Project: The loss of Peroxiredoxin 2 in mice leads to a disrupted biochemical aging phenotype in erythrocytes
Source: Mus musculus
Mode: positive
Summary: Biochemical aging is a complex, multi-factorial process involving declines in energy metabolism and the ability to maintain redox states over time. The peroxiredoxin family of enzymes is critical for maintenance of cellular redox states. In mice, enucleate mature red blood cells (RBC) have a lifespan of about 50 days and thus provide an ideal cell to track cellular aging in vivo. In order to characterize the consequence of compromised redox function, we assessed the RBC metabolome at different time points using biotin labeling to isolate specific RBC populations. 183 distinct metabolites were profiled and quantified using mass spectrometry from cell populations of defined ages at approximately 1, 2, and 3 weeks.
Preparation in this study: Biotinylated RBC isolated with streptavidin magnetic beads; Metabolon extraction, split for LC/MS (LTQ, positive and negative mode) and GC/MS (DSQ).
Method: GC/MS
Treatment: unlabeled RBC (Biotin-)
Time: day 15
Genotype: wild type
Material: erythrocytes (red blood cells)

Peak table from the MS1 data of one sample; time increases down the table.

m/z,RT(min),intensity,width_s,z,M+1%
51.1,9.29,7.4e4,1,-,-
115.2,9.29,6.3e4,2,-,-
65.1,9.30,2.5e5,1,-,-
77.0,9.30,2.3e5,2,-,-
71.1,9.30,2.1e5,1,-,-
55.2,9.30,1.4e5,2,-,-
217.4,9.30,1.4e5,1,-,-
79.0,9.30,1.4e5,1,-,-
146.7,9.30,1.2e5,1,-,-
103.1,9.30,1.0e5,2,-,-
89.2,9.30,9.8e4,2,-,-
85.2,9.30,6.8e4,1,-,-
148.1,9.31,8.1e4,3,-,-
267.0,9.31,6.6e4,1,-,-
299.1,9.32,5.8e4,2,-,-
208.1,9.33,1.4e5,2,-,-
206.2,9.33,7.9e4,2,-,-
295.2,9.34,7.5e4,1,-,-
291.2,9.35,1.9e5,1,-,-
203.1,9.35,1.6e5,1,-,-
149.2,9.35,1.4e5,1,-,-
146.3,9.35,1.4e5,2,-,-
220.4,9.35,1.3e5,1,-,-
131.1,9.35,1.2e5,2,-,-
219.3,9.35,1.1e5,1,-,-
69.1,9.35,1.1e5,3,-,-
163.1,9.35,1.1e5,1,-,-
191.1,9.35,9.6e4,2,-,-
119.1,9.35,9.4e4,2,-,-
56.1,9.35,9.2e4,1,-,-
193.3,9.35,9.1e4,2,-,-
161.3,9.35,9.0e4,1,-,-
127.7,9.35,8.5e4,1,-,-
116.1,9.35,8.3e4,1,-,-
159.2,9.35,8.0e4,1,-,-
141.3,9.35,7.2e4,1,-,-
55.4,9.35,7.1e4,2,-,-
103.1,9.35,6.4e4,1,-,-
261.2,9.35,2.6e5,1,1,31
275.3,9.35,2.1e5,1,-,-
